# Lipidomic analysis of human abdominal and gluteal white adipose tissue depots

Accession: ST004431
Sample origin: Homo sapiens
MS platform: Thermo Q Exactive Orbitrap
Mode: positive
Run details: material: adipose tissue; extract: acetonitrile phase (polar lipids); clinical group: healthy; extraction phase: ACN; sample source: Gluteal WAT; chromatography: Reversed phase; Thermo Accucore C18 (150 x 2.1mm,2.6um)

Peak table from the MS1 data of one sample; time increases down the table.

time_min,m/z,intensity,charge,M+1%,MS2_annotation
0.76,316.2118,1.5e8,-,-,
0.76,555.3646,3.5e7,-,-,
0.76,300.1989,3.4e7,-,-,
0.76,600.3939,1.8e7,-,-,
0.76,272.1859,1.7e7,-,-,C14H26NO4+
0.76,302.1964,9.9e6,-,-,
0.76,346.2225,8.6e6,-,-,C17H32NO6+
0.76,557.3703,2.7e6,-,-,
0.76,442.3362,2.3e6,-,-,
0.76,344.2279,1.5e6,-,-,
0.76,487.3649,1.2e6,-,-,
0.76,283.1755,1.2e6,-,-,
0.76,388.2546,1.1e6,-,-,
0.76,432.2805,8.6e5,-,-,
0.76,476.3073,7.6e5,-,-,
0.80,257.1627,3.8e8,1,15,
0.80,491.3364,1.9e8,1,31,
0.80,273.1367,4.9e7,1,15,
0.80,507.3106,5.4e6,1,27,
0.80,261.1310,2.9e6,-,-,
0.80,298.1893,2.8e6,-,-,
0.80,268.1909,2.2e6,1,25,C15H26NO3+
0.80,258.1601,2.2e6,-,-,
0.80,305.1574,1.8e6,-,-,
0.80,418.3435,6.7e5,-,-,
0.85,469.3545,1.3e7,1,33,
0.85,337.1913,3.0e6,-,-,
0.85,430.2443,1.7e6,1,28,C21H36NO8+
0.85,357.2150,1.1e6,2,41,
0.89,251.1758,2.6e7,1,16,Lidocaine-N-Oxide; C14H22N2O2 [M+H]+
0.89,393.2516,2.2e6,1,22,
0.89,713.4229,2.0e6,1,38,
0.89,262.2189,9.8e5,-,-,
0.89,278.1519,9.1e5,-,-,
0.89,273.1675,8.2e5,-,-,
0.89,264.2324,6.8e5,-,-,
0.93,390.1697,1.4e7,1,20,
0.93,393.1702,9.3e5,-,-,
0.93,331.0958,7.5e5,-,-,
0.98,290.2503,2.8e6,1,16,
0.98,261.1103,1.3e6,-,-,
0.98,882.5690,9.6e5,1,47,
1.02,262.2380,5.4e7,1,16,
1.02,260.2588,7.7e6,-,-,C15H34NO2+
1.02,441.7885,5.6e6,2,51,
1.02,498.8045,3.0e6,2,59,
1.02,419.7754,1.9e6,2,50,
1.07,393.2862,1.8e7,-,-,
1.07,329.0051,2.3e6,-,-,
1.07,327.0082,2.2e6,-,-,
1.07,288.9225,6.6e5,-,-,
1.11,274.2744,9.7e8,1,17,
1.11,415.2121,5.4e7,1,26,
1.11,432.2388,4.1e7,1,26,
1.11,318.3006,3.4e7,1,18,
1.11,459.2474,1.4e7,1,28,
1.11,318.2813,1.2e7,1,18,
1.11,286.1440,1.1e7,1,20,Piperine; C17H19NO3 [M+H]+
1.11,475.2213,8.3e6,1,26,
1.11,453.1681,3.7e6,-,-,
1.11,649.3856,3.1e6,-,-,
1.11,317.2851,3.0e6,-,-,
1.11,384.7725,2.1e6,2,39,
1.11,322.2378,1.9e6,-,-,
1.11,296.2560,1.1e6,-,-,
1.11,425.7753,9.4e5,2,50,
1.11,360.3279,8.8e5,-,-,
1.11,850.5430,8.8e5,1,52,
1.11,391.3536,7.9e5,-,-,
1.11,362.3071,7.8e5,-,-,
1.11,334.2955,7.2e5,-,-,
1.11,439.3145,7.0e5,2,65,
1.11,397.2014,7.0e5,-,-,
1.11,256.2636,6.6e5,-,-,
1.11,461.3274,6.3e5,-,-,
1.15,460.2700,5.6e7,1,29,
1.15,454.2919,3.5e7,1,23,C23H40N3O6+
1.15,482.3232,9.0e6,1,31,
1.15,381.2025,7.8e6,-,-,C19H29N2O6+
1.15,325.1398,6.4e6,-,-,C15H21N2O6+
1.15,486.2663,4.5e6,1,19,
1.15,437.1941,4.3e6,1,36,
1.15,437.2653,3.4e6,-,-,
1.15,446.2545,3.0e6,-,-,C25H36NO6+
1.15,567.3649,1.9e6,-,-,
1.15,281.1384,1.8e6,-,-,C15H21O5+
1.15,458.2347,1.4e6,-,-,
1.15,260.2225,1.0e6,-,-,
1.15,441.2084,9.9e5,-,-,
1.15,485.2700,8.6e5,-,-,
1.20,312.1597,1.9e6,-,-,
1.20,728.5159,8.8e5,1,48,
1.24,640.4642,1.7e6,1,35,
1.24,684.4902,1.4e6,1,39,
1.24,316.2850,6.7e5,-,-,
1.28,425.3168,1.3e8,1,30,C27H41N2O2+
1.28,290.2692,1.2e8,1,17,C16H36NO3+
1.28,272.2589,9.9e6,1,15,C16H34NO2+
1.28,387.1936,4.2e6,1,18,
1.28,432.2515,3.0e6,1,26,
1.28,596.4377,2.0e6,1,33,
1.28,552.4115,1.8e6,1,32,
1.28,288.2538,1.3e6,1,16,
1.28,343.2959,1.2e6,1,18,C19H39N2O3+
1.28,254.2482,1.1e6,-,-,C16H32NO+
1.28,307.2483,1.1e6,-,-,C16H35O5+
1.28,316.2655,9.3e5,-,-,
1.28,409.1754,8.9e5,-,-,
1.28,404.2198,7.2e5,-,-,
1.32,508.3854,1.6e6,1,33,
1.32,392.3529,6.9e5,1,23,
1.37,464.3591,1.2e6,1,29,
1.37,288.2903,8.5e5,1,19,C17H38NO2+
1.37,420.3328,8.3e5,1,25,
1.37,327.0785,7.3e5,-,-,
1.42,304.3004,3.6e6,1,22,C21H38N [M]+
1.42,510.3188,1.2e6,-,-,
1.51,294.2068,1.2e7,1,19,C17H28NO3+
1.51,322.2381,8.4e6,1,20,
1.51,277.1804,1.5e6,-,-,
1.55,365.1366,8.1e5,-,-,
1.55,388.2125,6.9e5,-,-,
1.64,346.3320,2.7e6,1,22,
1.64,267.1960,7.2e5,-,-,C16H27O3+
1.68,302.3057,4.5e7,1,20,
1.68,358.2018,3.4e6,1,22,C21H28NO4+
1.68,313.1439,2.7e6,1,22,
1.68,335.1258,2.6e6,1,23,
1.68,351.0999,1.6e6,-,-,
1.68,346.3132,1.0e6,-,-,
1.68,256.3004,7.4e5,-,-,
1.73,288.2539,4.8e6,1,16,Lauryl diethanolamide; C16H33NO3 [M+H]+
1.73,672.3869,1.3e6,1,43,
1.73,310.2357,1.0e6,-,-,
1.82,258.2797,6.9e6,1,17,
1.82,608.3917,7.2e5,-,-,
1.86,267.1725,5.4e6,1,14,C12H28O4P+
1.91,301.1414,1.3e7,1,17,
1.91,318.3008,7.9e6,1,19,
1.91,279.1597,7.9e6,1,18,C16H23O4+
1.91,324.2174,3.3e6,1,21,C18H30NO4+
1.91,317.1155,1.7e6,-,-,
1.91,300.2904,1.1e6,1,21,
1.91,420.3845,9.1e5,-,-,
1.91,468.3907,8.0e5,1,27,
1.91,512.4170,6.4e5,1,28,C26H58NO8+
1.95,399.2515,1.8e6,-,-,
1.95,371.3274,7.0e5,-,-,C21H43N2O3+
2.13,332.3318,2.3e6,1,25,C23H42N [M]+
2.13,273.2544,6.3e5,-,-,C15H33N2O2+
2.21,288.2540,1.3e6,-,-,C16H34NO3+
2.21,678.4804,8.8e5,1,35,
2.26,634.4540,1.5e6,1,37,Nonoxynol-9; C33H60O10 [M+NH4]+
2.26,494.3255,8.7e5,1,27,
2.35,590.4277,2.0e6,1,36,
2.35,544.3413,2.0e6,1,31,LPC 20:4; C28H50NO7P [M+H]+
2.35,425.2155,8.1e5,-,-,
2.35,403.2336,6.5e5,-,-,
2.39,258.2433,3.6e6,1,15,C15H32NO2+
2.39,546.4014,2.6e6,1,31,C29H56NO8+
2.48,502.3750,2.5e6,1,29,C27H52NO7+
2.48,502.2941,1.8e6,1,26,
2.48,368.2802,8.8e5,1,23,C21H38NO4+
2.53,520.3410,5.2e6,1,30,LPC 18:2; C26H50NO7P [M+H]+
2.53,326.3786,4.0e6,1,23,
2.53,458.3486,2.6e6,1,27,
2.53,548.3356,8.0e5,1,30,C27H51NO8P+
2.53,688.5220,7.7e5,1,39,
2.57,398.2334,2.6e6,1,25,
2.57,644.4957,1.1e6,1,34,
2.57,423.3013,1.0e6,-,-,
2.61,414.3222,1.6e6,1,28,
2.61,600.4693,1.5e6,1,32,
2.61,478.2939,1.3e6,1,24,LPE 18:2; C23H44NO7P [M+H]+
2.66,330.3371,3.8e6,1,21,C20H44NO2+
2.66,370.2959,1.0e6,1,22,C21H40NO4+
2.66,284.3316,8.9e5,1,21,
2.66,396.3116,8.7e5,-,-,
2.66,410.2909,8.4e5,-,-,
2.66,343.2038,8.1e5,-,-,C18H32O4P+
2.66,482.3254,6.7e5,-,-,
2.70,398.3274,1.9e6,1,24,
2.70,556.4431,1.7e6,1,34,
2.79,644.4958,1.2e6,1,34,
2.79,356.3530,1.1e6,1,23,
2.84,746.4601,4.1e6,1,46,
2.84,448.4159,2.2e6,1,34,C29H54NO2+
2.84,468.3906,2.1e6,1,27,
2.84,751.4157,1.9e6,1,45,
2.84,774.4912,9.8e5,1,49,
2.84,767.3878,7.3e5,1,46,
2.84,286.3110,7.1e5,-,-,
2.88,600.4693,1.6e6,1,34,C30H66NO10+
2.92,424.3640,3.1e6,1,25,C22H50NO6+
2.92,556.4430,2.3e6,1,31,
2.97,730.4650,2.0e7,1,45,C40H64N3O9+
2.97,735.4201,9.8e6,1,45,
2.97,758.4958,5.6e6,1,46,
2.97,751.3930,5.5e6,1,45,
2.97,402.3585,1.6e6,1,27,
